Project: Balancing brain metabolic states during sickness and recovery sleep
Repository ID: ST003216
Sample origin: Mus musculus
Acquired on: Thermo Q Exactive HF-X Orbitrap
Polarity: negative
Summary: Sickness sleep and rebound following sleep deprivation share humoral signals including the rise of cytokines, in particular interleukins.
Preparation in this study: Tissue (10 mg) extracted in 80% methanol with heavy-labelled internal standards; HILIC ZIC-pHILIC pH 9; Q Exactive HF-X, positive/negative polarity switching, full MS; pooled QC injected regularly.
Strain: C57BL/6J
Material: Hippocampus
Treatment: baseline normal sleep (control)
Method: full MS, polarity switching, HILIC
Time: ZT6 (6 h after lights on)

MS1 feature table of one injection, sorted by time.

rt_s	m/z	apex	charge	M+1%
1120	219.1753	2.9e6	-	-
1120	196.9385	2.0e6	-	-
1120	234.9357	1.7e6	-	-
1120	96.9695	1.5e6	-	-
1120	171.1390	1.4e6	-	-
1120	174.9762	6.9e5	-	-
1120	174.9637	3.4e5	-	-
1121	84.0090	1.3e6	-	-
1121	174.9610	1.0e6	-	-
1122	78.9590	3.2e6	-	-
1122	89.0243	9.7e5	1	5
1123	73.0294	1.9e6	-	-
1124	87.0450	3.3e6	-	-
1124	143.1076	3.2e6	-	-
1124	174.9523	1.0e6	-	-
1124	174.9379	1.0e6	-	-
1124	548.8542	4.5e5	-	-
1127	78.9590	3.1e6	-	-
1127	128.0352	2.7e6	-	-
1127	174.9750	8.9e5	-	-
1127	174.9361	3.4e5	-	-
1128	89.0243	1.1e6	-	-
1128	83.0250	5.8e5	-	-
1128	106.0410	5.1e5	-	-
1129	143.1076	3.1e6	-	-
1129	176.9606	1.5e6	-	-
1130	94.9805	4.4e6	-	-
1131	101.0607	4.2e6	-	-
1131	138.0195	3.7e6	-	-
1131	219.1753	3.0e6	-	-
1131	374.8784	1.7e6	-	-
1132	93.0345	4.0e6	-	-
1132	176.9607	1.5e6	-	-
1132	112.0515	1.1e6	-	-
1132	550.8427	6.4e5	-	-
1133	121.0294	3.9e6	-	-
1133	94.9929	7.6e5	-	-
1134	174.9386	7.7e5	-	-
1136	115.0763	4.5e6	-	-
1136	101.0607	4.0e6	-	-
1136	96.9695	1.5e6	-	-
1136	84.0090	1.5e6	-	-
1136	174.9623	3.9e5	-	-
1136	256.8713	3.9e5	-	-
1137	138.0196	3.5e6	-	-
1139	176.9607	1.2e6	-	-
1140	101.0607	4.2e6	-	-
1140	143.1076	3.2e6	-	-
1141	138.0195	3.6e6	-	-
1141	171.1390	1.4e6	-	-
1142	157.1233	4.0e6	-	-
1142	93.0345	3.8e6	-	-
1142	94.9929	8.4e5	-	-
1142	115.0400	8.1e5	-	-
1144	129.0920	2.4e6	-	-
1144	392.8768	1.7e6	1	5
1144	216.9252	6.0e5	-	-
1146	109.0406	5.1e5	-	-
1147	94.9929	9.3e5	-	-
1147	94.9903	5.3e5	-	-
1147	352.8592	3.0e5	1	12
1148	196.9386	3.0e6	-	-
1149	116.9285	3.1e6	-	-
1149	100.9855	3.8e5	-	-
1149	96.9600	3.4e5	-	-
1153	101.0607	4.1e6	-	-
1153	234.9234	3.2e6	1	1
1153	143.1077	3.2e6	-	-
1153	252.9340	1.5e6	-	-
1153	84.0090	1.4e6	-	-
1153	330.9113	4.9e5	1	9
1153	394.8845	3.6e5	-	-
1153	312.9009	3.3e5	-	-
1154	93.0345	3.9e6	-	-
1154	171.1391	1.4e6	-	-
1154	172.9704	3.2e5	-	-
1155	115.0764	4.5e6	-	-
1155	121.0295	3.9e6	-	-
1156	255.2330	2.8e6	-	-
1156	265.1479	2.3e6	1	14
1156	283.2642	1.8e6	-	-
1156	311.1687	9.3e5	1	15
1156	325.1843	9.1e5	1	18
1156	339.1998	4.4e5	1	18
1156	170.9969	4.2e5	-	-
1156	297.1529	3.2e5	1	20
1157	89.0244	9.3e5	-	-
1157	235.1214	3.7e5	1	11
1161	138.0196	3.7e6	-	-
1161	205.1597	8.6e5	1	14
1162	115.0763	4.5e6	-	-
1162	101.0607	3.8e6	-	-
1162	116.9285	3.3e6	-	-
1162	143.1076	3.2e6	-	-
1162	128.0352	3.1e6	-	-
1162	73.0295	1.9e6	-	-
1162	105.9358	6.1e5	-	-
1162	233.1910	4.1e5	1	21
1163	248.9732	1.3e6	-	-
1163	89.0244	1.1e6	-	-
